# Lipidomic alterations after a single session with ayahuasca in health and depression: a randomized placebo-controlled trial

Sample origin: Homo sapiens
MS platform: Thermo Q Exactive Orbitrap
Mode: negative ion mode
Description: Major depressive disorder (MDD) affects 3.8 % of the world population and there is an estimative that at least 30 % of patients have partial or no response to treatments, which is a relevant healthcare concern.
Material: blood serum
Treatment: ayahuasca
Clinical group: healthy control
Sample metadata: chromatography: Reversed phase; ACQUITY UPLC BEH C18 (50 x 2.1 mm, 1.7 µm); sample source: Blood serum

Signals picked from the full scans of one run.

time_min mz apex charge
12.08 253.1434 3.0e5 -
12.08 777.6158 2.7e5 -
12.08 380.1576 2.6e5 -
12.08 341.3062 2.5e5 -
12.08 247.1186 2.4e5 -
12.08 295.1533 2.1e5 -
12.08 483.1731 2.0e5 -
12.08 559.3118 1.7e5 -
12.10 266.1515 4.0e5 -
12.10 383.2804 3.9e5 -
12.10 338.2396 3.8e5 -
12.10 311.2592 3.6e5 -
12.10 461.2759 3.5e5 -
12.10 355.2854 3.5e5 -
12.10 495.4420 3.2e5 -
12.10 327.2177 3.1e5 -
12.10 369.2646 3.0e5 -
12.10 621.0009 2.6e5 -
12.10 419.2399 2.2e5 -
12.10 469.0293 2.2e5 -
12.10 457.9987 2.2e5 -
12.10 443.0456 2.1e5 -
12.11 355.1759 2.7e5 -
12.11 371.2802 2.7e5 -
12.12 487.2908 2.9e5 -
12.13 155.1078 4.1e5 -
12.14 309.1737 4.1e5 -
12.14 670.5738 3.6e5 -
12.14 533.2964 2.8e5 -
12.14 537.4886 2.8e5 -
12.14 281.1744 2.7e5 -
12.14 508.2397 2.4e5 -
12.14 321.1112 2.3e5 -
12.14 214.1894 2.2e5 -
12.14 337.1424 2.2e5 -
12.14 299.1135 2.2e5 -
12.14 436.1822 2.1e5 -
12.14 197.1183 2.0e5 -
12.16 399.2387 3.7e5 -
12.16 477.2702 3.1e5 -
12.16 517.2646 2.8e5 -
12.16 489.1911 2.6e5 -
12.16 337.2052 2.5e5 -
12.16 135.0452 2.3e5 -
12.16 317.1242 2.2e5 -
12.17 401.1815 3.5e5 -
12.17 192.1394 3.1e5 -
12.17 269.1029 2.7e5 -
12.17 208.0155 2.2e5 -
12.17 314.1684 2.2e5 -
12.17 110.9758 2.1e5 -
12.17 449.2394 2.1e5 -
12.17 141.0532 2.0e5 -
12.17 355.2490 2.0e5 -
12.18 467.2054 3.3e5 -
12.18 397.1616 2.7e5 -
12.18 203.9826 2.6e5 -
12.18 437.1951 2.5e5 -
12.18 241.0711 2.1e5 -
12.18 381.1320 2.0e5 -
12.19 341.1603 3.2e5 -
12.19 443.2286 3.1e5 -
12.19 409.3322 2.9e5 -
12.19 387.2753 2.2e5 -
12.20 153.0921 4.1e5 -
12.20 173.1183 3.8e5 -
12.20 184.0979 3.8e5 -
12.20 257.1760 3.8e5 -
12.20 473.2389 3.7e5 -
12.20 327.1450 3.7e5 -
12.20 418.2153 3.6e5 -
12.20 397.2236 2.9e5 -
12.20 213.0769 2.9e5 -
12.20 387.2389 2.8e5 -
12.20 214.1086 2.7e5 -
12.20 494.2243 2.7e5 -
12.20 195.1027 2.5e5 -
12.20 325.1653 2.5e5 -
12.20 475.1750 2.5e5 -
12.21 178.1238 3.9e5 -
12.21 419.2652 3.9e5 -
12.21 158.1267 3.5e5 -
12.21 453.3950 3.4e5 -
12.21 459.2238 3.2e5 -
12.21 319.1398 2.9e5 -
12.21 273.0982 2.9e5 -
12.21 409.4050 2.8e5 -
12.21 297.1705 2.8e5 -
12.21 141.0112 2.8e5 -
12.21 399.2751 2.4e5 -
12.23 387.1661 3.4e5 -
12.23 216.9920 3.4e5 -
12.23 198.1136 3.1e5 -
12.23 243.1965 3.0e5 -
12.23 379.1976 2.9e5 -
12.23 353.1735 2.8e5 -
12.23 668.6026 2.7e5 -
12.23 355.2126 2.5e5 -
12.23 141.0128 2.3e5 -
12.23 515.2848 2.1e5 -
